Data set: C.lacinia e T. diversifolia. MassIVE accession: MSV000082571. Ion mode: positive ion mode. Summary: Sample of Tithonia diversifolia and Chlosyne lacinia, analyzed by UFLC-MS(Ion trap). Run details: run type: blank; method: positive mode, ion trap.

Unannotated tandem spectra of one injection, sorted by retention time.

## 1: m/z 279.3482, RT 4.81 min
1. (149.1250 1.00)
2. (155.0858 0.02)
3. (167.1539 0.02)
4. (179.1484 0.02)
5. (201.1340 0.14)
6. (205.1320 0.52)
7. (219.1526 0.55)
8. (220.1107 0.04)
9. (223.2060 0.06)

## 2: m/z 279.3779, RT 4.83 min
1. (149.1213 1.00)
2. (201.0972 0.12)
3. (205.1524 0.27)
4. (219.1357 0.84)
5. (220.1484 0.03)
6. (261.3043 0.01)

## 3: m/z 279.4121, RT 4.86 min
1. (149.0878 0.95)
2. (150.1028 0.03)
3. (167.1325 0.04)
4. (201.1465 0.18)
5. (205.1115 0.46)
6. (219.1188 1.00)
7. (223.1273 0.08)
8. (237.2732 0.03)
9. (251.1484 0.03)
10. (266.9294 0.05)

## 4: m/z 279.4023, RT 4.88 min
1. (149.1551 0.67)
2. (159.1170 0.05)
3. (173.2103 0.02)
4. (191.0709 0.02)
5. (201.0823 0.15)
6. (205.0722 0.21)
7. (205.2282 0.02)
8. (219.1098 1.00)
9. (223.0248 0.01)
10. (233.1792 0.02)

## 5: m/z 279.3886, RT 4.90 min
1. (149.1173 1.00)
2. (201.0765 0.11)
3. (205.0975 0.43)
4. (207.0226 0.01)
5. (215.0226 0.01)
6. (219.1552 0.80)
7. (223.2025 0.04)
8. (223.8669 0.02)
9. (233.2733 0.01)
10. (261.1788 0.01)

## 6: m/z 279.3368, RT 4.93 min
1. (149.1118 1.00)
2. (167.0609 0.03)
3. (191.1028 0.01)
4. (201.1000 0.18)
5. (205.0889 0.37)
6. (217.2105 0.03)
7. (219.1326 0.56)
8. (223.0765 0.07)
9. (223.2206 0.01)
10. (237.9904 0.01)

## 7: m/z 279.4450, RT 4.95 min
1. (149.1157 1.00)
2. (149.9318 0.02)
3. (183.1796 0.03)
4. (201.1352 0.16)
5. (204.1888 0.06)
6. (204.8440 0.13)
7. (205.1422 0.30)
8. (219.1280 0.62)
9. (223.1691 0.10)
10. (243.1264 0.05)

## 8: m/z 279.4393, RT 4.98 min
1. (149.1093 1.00)
2. (150.0856 0.03)
3. (165.2108 0.02)
4. (189.1626 0.03)
5. (191.1332 0.04)
6. (201.0935 0.14)
7. (204.1200 0.04)
8. (205.1027 0.61)
9. (219.1371 0.71)
10. (223.1339 0.04)

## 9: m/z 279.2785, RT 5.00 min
1. (149.1009 1.00)
2. (191.1404 0.02)
3. (201.1225 0.13)
4. (205.1286 0.48)
5. (219.1289 0.93)
6. (222.9975 0.02)
7. (236.9919 0.02)
8. (243.1788 0.05)

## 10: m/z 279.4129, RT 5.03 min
1. (149.1017 1.00)
2. (150.0855 0.02)
3. (191.1170 0.02)
4. (201.0409 0.08)
5. (201.2065 0.01)
6. (204.1795 0.03)
7. (205.1440 0.46)
8. (219.1617 0.83)
9. (223.1168 0.03)
10. (259.9608 0.02)

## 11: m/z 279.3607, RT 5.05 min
1. (149.1084 1.00)
2. (169.1165 0.02)
3. (201.1356 0.10)
4. (205.1302 0.48)
5. (207.1166 0.02)
6. (215.1796 0.02)
7. (219.1286 0.65)
8. (223.1483 0.03)
9. (225.1796 0.04)
10. (243.1168 0.03)

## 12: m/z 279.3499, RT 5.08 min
1. (149.0862 1.00)
2. (191.2420 0.02)
3. (201.1746 0.16)
4. (205.1120 0.69)
5. (219.1266 0.74)
6. (243.2728 0.02)
7. (250.8985 0.01)
8. (256.1167 0.02)

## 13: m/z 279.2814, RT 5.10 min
1. (149.1389 1.00)
2. (187.1167 0.03)
3. (201.0701 0.20)
4. (205.1339 0.33)
5. (219.1386 0.97)
6. (219.9925 0.02)
7. (223.2730 0.03)
8. (238.0232 0.07)
9. (252.1503 0.04)
10. (261.1306 0.03)

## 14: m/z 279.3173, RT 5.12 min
1. (149.0937 1.00)
2. (165.0230 0.02)
3. (191.1937 0.05)
4. (201.0411 0.06)
5. (202.0851 0.03)
6. (205.1481 0.35)
7. (219.0773 0.95)
8. (219.2662 0.06)
9. (223.1726 0.04)
10. (260.7423 0.04)

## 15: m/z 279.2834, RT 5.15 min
1. (149.1441 1.00)
2. (164.9611 0.02)
3. (167.0231 0.02)
4. (191.1219 0.08)
5. (201.0547 0.05)
6. (205.1439 0.63)
7. (219.1326 0.56)
8. (223.2126 0.08)
9. (229.1483 0.03)
10. (255.9011 0.02)

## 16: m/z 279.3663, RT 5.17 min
1. (149.1283 1.00)
2. (167.1482 0.04)
3. (169.1789 0.02)
4. (191.1160 0.01)
5. (201.1630 0.13)
6. (205.0913 0.46)
7. (219.1178 0.67)
8. (220.2414 0.01)
9. (221.1171 0.03)
10. (223.1454 0.12)

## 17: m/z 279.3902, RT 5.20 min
1. (149.1106 1.00)
2. (167.0861 0.03)
3. (191.0590 0.03)
4. (201.1161 0.10)
5. (205.1318 0.48)
6. (209.2012 0.03)
7. (215.1304 0.03)
8. (219.1381 0.84)
9. (222.8354 0.02)
10. (223.1719 0.03)

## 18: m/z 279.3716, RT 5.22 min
1. (149.1178 1.00)
2. (167.0767 0.05)
3. (191.1652 0.06)
4. (201.1817 0.12)
5. (204.8000 0.10)
6. (205.1184 0.51)
7. (219.1440 0.75)
8. (223.1691 0.02)
9. (243.1482 0.05)
10. (261.2271 0.04)

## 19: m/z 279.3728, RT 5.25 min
1. (126.9605 0.02)
2. (149.1253 1.00)
3. (171.1480 0.02)
4. (191.1293 0.06)
5. (201.1030 0.12)
6. (205.0844 0.43)
7. (205.1884 0.04)
8. (219.1537 0.75)
9. (223.2388 0.04)
10. (261.2603 0.05)

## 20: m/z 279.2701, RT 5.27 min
1. (147.1794 0.01)
2. (149.1264 1.00)
3. (167.1213 0.06)
4. (191.1713 0.02)
5. (201.1456 0.02)
6. (203.0857 0.01)
7. (205.2028 0.27)
8. (215.1479 0.03)
9. (219.1327 0.48)
10. (221.2110 0.02)

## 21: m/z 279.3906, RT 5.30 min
1. (149.1031 1.00)
2. (187.1170 0.02)
3. (191.1318 0.07)
4. (201.1351 0.13)
5. (205.1420 0.44)
6. (219.1414 0.75)
7. (223.1166 0.01)
8. (263.2991 0.02)

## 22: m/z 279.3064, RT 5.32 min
1. (149.1344 1.00)
2. (201.1176 0.13)
3. (204.0547 0.02)
4. (205.1020 0.50)
5. (219.1034 0.88)
6. (223.1816 0.03)
7. (225.1247 0.02)
8. (261.2465 0.02)
9. (263.2733 0.01)
10. (276.8667 0.02)

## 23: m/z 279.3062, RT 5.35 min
1. (149.1192 1.00)
2. (159.1170 0.01)
3. (173.0851 0.02)
4. (201.1361 0.02)
5. (205.1182 0.71)
6. (219.1279 0.63)
7. (220.1171 0.02)
8. (223.1060 0.10)
9. (237.1170 0.03)
10. (275.8665 0.02)

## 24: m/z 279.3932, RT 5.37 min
1. (149.1212 1.00)
2. (173.0584 0.01)
3. (177.1170 0.01)
4. (190.9326 0.02)
5. (191.1685 0.01)
6. (201.1250 0.11)
7. (205.1457 0.46)
8. (219.1287 0.77)
9. (223.1547 0.04)
10. (261.1794 0.02)

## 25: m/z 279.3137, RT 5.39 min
1. (149.1518 1.00)
2. (190.0568 0.06)
3. (195.2108 0.05)
4. (201.1227 0.17)
5. (204.7765 0.10)
6. (205.1109 0.54)
7. (219.1003 0.99)
8. (223.1339 0.04)
9. (238.0238 0.03)
10. (243.2109 0.03)

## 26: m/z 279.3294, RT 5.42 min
1. (149.1506 1.00)
2. (165.1796 0.01)
3. (175.1482 0.02)
4. (191.1217 0.05)
5. (201.1086 0.19)
6. (205.1238 0.52)
7. (219.1547 0.83)
8. (222.8340 0.01)
9. (223.1372 0.11)

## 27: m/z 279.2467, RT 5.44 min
1. (137.1478 0.01)
2. (149.1555 1.00)
3. (201.0744 0.12)
4. (203.8119 0.01)
5. (204.7635 0.06)
6. (205.1299 0.30)
7. (219.1210 0.65)
8. (223.2291 0.03)
9. (235.1744 0.02)
10. (243.0546 0.03)

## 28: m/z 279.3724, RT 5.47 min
1. (149.1047 1.00)
2. (167.0543 0.03)
3. (201.1083 0.07)
4. (205.0743 0.38)
5. (219.1383 0.78)
6. (223.2014 0.03)

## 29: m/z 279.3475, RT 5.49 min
1. (149.1014 0.72)
2. (166.9917 0.02)
3. (201.1041 0.18)
4. (205.0969 0.35)
5. (219.1375 1.00)
6. (223.0548 0.01)
7. (261.1792 0.02)

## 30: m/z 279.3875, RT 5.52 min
1. (137.1172 0.02)
2. (149.1127 1.00)
3. (201.1070 0.05)
4. (205.1527 0.27)
5. (219.0978 0.77)
6. (222.2415 0.02)
7. (235.1796 0.03)
8. (261.2729 0.03)

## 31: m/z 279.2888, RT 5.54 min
1. (149.1090 1.00)
2. (167.2108 0.01)
3. (191.1485 0.02)
4. (201.1665 0.15)
5. (204.8743 0.13)
6. (205.1692 0.25)
7. (219.1144 0.52)
8. (255.9291 0.01)

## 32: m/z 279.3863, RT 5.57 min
1. (111.1484 0.02)
2. (149.1416 0.87)
3. (191.1835 0.02)
4. (201.1344 0.10)
5. (205.1663 0.43)
6. (219.1008 1.00)
7. (223.1044 0.02)
8. (258.0235 0.03)

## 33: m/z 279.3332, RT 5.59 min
1. (149.1026 0.91)
2. (164.1477 0.01)
3. (173.2107 0.02)
4. (201.1566 0.10)
5. (205.1064 0.46)
6. (219.1068 1.00)
7. (222.1796 0.02)
8. (223.1426 0.06)
9. (261.2471 0.03)
10. (263.1796 0.02)

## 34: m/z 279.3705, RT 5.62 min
1. (149.1055 1.00)
2. (191.0872 0.03)
3. (201.1328 0.02)
4. (205.1323 0.36)
5. (209.1794 0.04)
6. (217.2731 0.01)
7. (219.1400 0.64)
8. (222.9724 0.04)
9. (256.0547 0.03)
10. (264.1484 0.02)

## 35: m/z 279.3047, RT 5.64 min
1. (149.0957 1.00)
2. (173.2107 0.05)
3. (191.0682 0.05)
4. (201.1850 0.10)
5. (205.1360 0.27)
6. (219.1379 0.67)
7. (223.1226 0.03)
8. (243.1794 0.09)

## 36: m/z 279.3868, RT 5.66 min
1. (149.0917 1.00)
2. (191.1167 0.02)
3. (197.1478 0.02)
4. (201.1073 0.12)
5. (204.0246 0.02)
6. (204.7705 0.09)
7. (205.1946 0.72)
8. (215.1436 0.04)
9. (219.1314 0.96)
10. (243.1792 0.04)

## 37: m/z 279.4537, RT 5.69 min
1. (149.1010 1.00)
2. (150.1166 0.02)
3. (167.1285 0.04)
4. (201.1586 0.08)
5. (205.1147 0.42)
6. (219.1411 0.99)
7. (223.1772 0.08)
8. (243.1798 0.03)
9. (265.7726 0.02)

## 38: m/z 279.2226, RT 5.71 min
1. (149.1138 1.00)
2. (201.1114 0.15)
3. (205.1096 0.32)
4. (219.1043 0.39)
5. (223.1784 0.01)
6. (243.1477 0.01)

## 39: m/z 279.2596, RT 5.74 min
1. (149.1354 1.00)
2. (181.1483 0.04)
3. (191.1168 0.01)
4. (201.0874 0.12)
5. (205.1415 0.50)
6. (215.2731 0.02)
7. (219.1228 0.37)
8. (223.1794 0.04)
9. (243.2417 0.01)
10. (261.2538 0.03)

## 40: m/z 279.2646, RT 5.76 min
1. (149.1262 1.00)
2. (191.1848 0.10)
3. (201.0774 0.10)
4. (205.1516 0.35)
5. (219.1808 0.68)
6. (223.1667 0.04)
7. (243.2102 0.02)
8. (261.2741 0.01)

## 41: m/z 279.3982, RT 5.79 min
1. (149.1443 1.00)
2. (163.2106 0.03)
3. (201.1256 0.15)
4. (204.2101 0.01)
5. (205.1404 0.66)
6. (219.1070 0.88)
7. (219.9920 0.03)
8. (223.1496 0.05)
9. (244.2419 0.03)
10. (261.2225 0.04)

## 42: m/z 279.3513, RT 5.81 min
1. (149.1194 1.00)
2. (167.0673 0.04)
3. (201.1634 0.11)
4. (205.1304 0.38)
5. (219.1139 0.52)
6. (223.1273 0.02)
7. (236.1791 0.01)
8. (237.1475 0.01)
9. (243.3046 0.03)

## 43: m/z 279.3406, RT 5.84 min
1. (149.1343 1.00)
2. (191.2023 0.03)
3. (201.1541 0.06)
4. (204.7766 0.03)
5. (205.1200 0.29)
6. (219.1388 0.90)
7. (233.1500 0.03)
8. (243.1160 0.01)
9. (261.2419 0.02)

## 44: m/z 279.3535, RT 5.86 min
1. (149.1327 1.00)
2. (167.1168 0.02)
3. (191.1599 0.04)
4. (201.0783 0.07)
5. (205.1285 0.68)
6. (219.1092 0.95)
7. (223.1530 0.07)

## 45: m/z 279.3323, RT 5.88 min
1. (149.1151 1.00)
2. (181.1793 0.02)
3. (195.1483 0.02)
4. (201.0988 0.08)
5. (205.1549 0.33)
6. (219.1176 0.60)
7. (223.1437 0.03)
8. (233.0853 0.01)

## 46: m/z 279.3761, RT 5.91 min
1. (145.0855 0.03)
2. (149.0808 1.00)
3. (168.1177 0.02)
4. (201.1043 0.10)
5. (205.1096 0.46)
6. (207.1171 0.02)
7. (219.1246 0.46)
8. (223.0671 0.04)
9. (225.2734 0.03)
10. (238.8667 0.02)

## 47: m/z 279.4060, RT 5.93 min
1. (131.1169 0.02)
2. (149.1281 0.80)
3. (191.1082 0.03)
4. (201.1489 0.08)
5. (205.1430 0.31)
6. (219.0988 1.00)
7. (221.1796 0.01)
8. (223.1042 0.02)
9. (243.2103 0.01)
10. (255.9665 0.02)

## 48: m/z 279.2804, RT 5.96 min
1. (149.1526 1.00)
2. (165.2107 0.02)
3. (191.0832 0.07)
4. (201.0432 0.09)
5. (201.2497 0.03)
6. (205.1140 0.41)
7. (205.2529 0.05)
8. (219.1244 0.88)
9. (223.1714 0.08)
10. (255.9298 0.03)

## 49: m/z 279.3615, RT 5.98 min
1. (149.1295 1.00)
2. (169.1795 0.03)
3. (191.0659 0.15)
4. (201.1964 0.06)
5. (205.1232 0.63)
6. (215.2109 0.04)
7. (219.1502 0.87)
8. (223.2489 0.06)
9. (233.0862 0.04)
10. (243.2733 0.01)

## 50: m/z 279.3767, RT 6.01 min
1. (149.1244 1.00)
2. (173.1481 0.01)
3. (199.1793 0.01)
4. (201.1050 0.11)
5. (205.1414 0.47)
6. (219.1169 0.59)
7. (223.1811 0.09)
8. (233.1477 0.01)
9. (254.9301 0.03)
10. (261.1172 0.03)

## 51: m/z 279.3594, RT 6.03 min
1. (149.1028 1.00)
2. (161.2107 0.01)
3. (201.0694 0.13)
4. (205.0586 0.17)
5. (205.2561 0.08)
6. (219.1475 0.86)
7. (219.9913 0.01)
8. (223.0546 0.02)
9. (260.1169 0.01)
10. (261.1788 0.01)

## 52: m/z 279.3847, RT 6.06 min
1. (149.1185 0.73)
2. (167.1465 0.04)
3. (191.1954 0.06)
4. (201.0683 0.07)
5. (205.1548 0.53)
6. (219.1292 1.00)
7. (220.1795 0.03)
8. (236.2732 0.02)
9. (238.0227 0.01)
10. (243.1751 0.02)

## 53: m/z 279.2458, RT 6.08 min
1. (149.1207 1.00)
2. (167.1795 0.04)
3. (189.0855 0.02)
4. (191.1168 0.02)
5. (201.1694 0.13)
6. (204.0208 0.03)
7. (205.1641 0.31)
8. (219.1422 0.60)
9. (238.0541 0.01)
10. (261.3047 0.02)

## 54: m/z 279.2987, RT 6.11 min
1. (149.1083 1.00)
2. (190.8358 0.02)
3. (201.1327 0.10)
4. (203.2103 0.02)
5. (205.1198 0.40)
6. (219.1159 0.49)
7. (223.1842 0.05)
8. (235.2106 0.01)
9. (243.1481 0.02)
10. (261.1483 0.04)

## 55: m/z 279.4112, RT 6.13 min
1. (149.1191 1.00)
2. (191.1300 0.05)
3. (201.1081 0.12)
4. (204.8030 0.05)
5. (205.1234 0.37)
6. (219.1078 0.61)
7. (220.2422 0.01)
8. (223.1534 0.07)
9. (243.2107 0.01)
10. (261.2650 0.04)

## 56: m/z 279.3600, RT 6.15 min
1. (149.1192 1.00)
2. (167.1119 0.03)
3. (191.0736 0.04)
4. (201.1396 0.10)
5. (205.1374 0.44)
6. (219.1128 0.82)
7. (223.1702 0.05)

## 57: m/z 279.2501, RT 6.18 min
1. (148.8094 0.07)
2. (149.1265 1.00)
3. (173.1343 0.03)
4. (191.1791 0.02)
5. (201.0498 0.10)
6. (205.1045 0.44)
7. (219.1338 0.83)
8. (223.2004 0.09)

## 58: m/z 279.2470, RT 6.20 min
1. (149.0815 1.00)
2. (167.1167 0.03)
3. (177.2101 0.02)
4. (191.0579 0.04)
5. (201.0550 0.08)
6. (204.8086 0.09)
7. (205.1877 0.25)
8. (219.1223 0.44)
9. (235.1454 0.02)
10. (243.2093 0.05)

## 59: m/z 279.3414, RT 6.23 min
1. (121.1170 0.02)
2. (149.1034 1.00)
3. (201.1295 0.16)
4. (205.1419 0.56)
5. (215.1168 0.02)
6. (219.1505 0.65)
7. (223.1859 0.03)
8. (224.9919 0.04)
9. (242.2420 0.05)
10. (261.2797 0.04)

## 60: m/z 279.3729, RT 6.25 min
1. (149.1320 1.00)
2. (191.1257 0.03)
3. (201.1625 0.14)
4. (205.1179 0.34)
5. (219.0904 0.83)
6. (223.1227 0.02)
7. (261.2665 0.02)
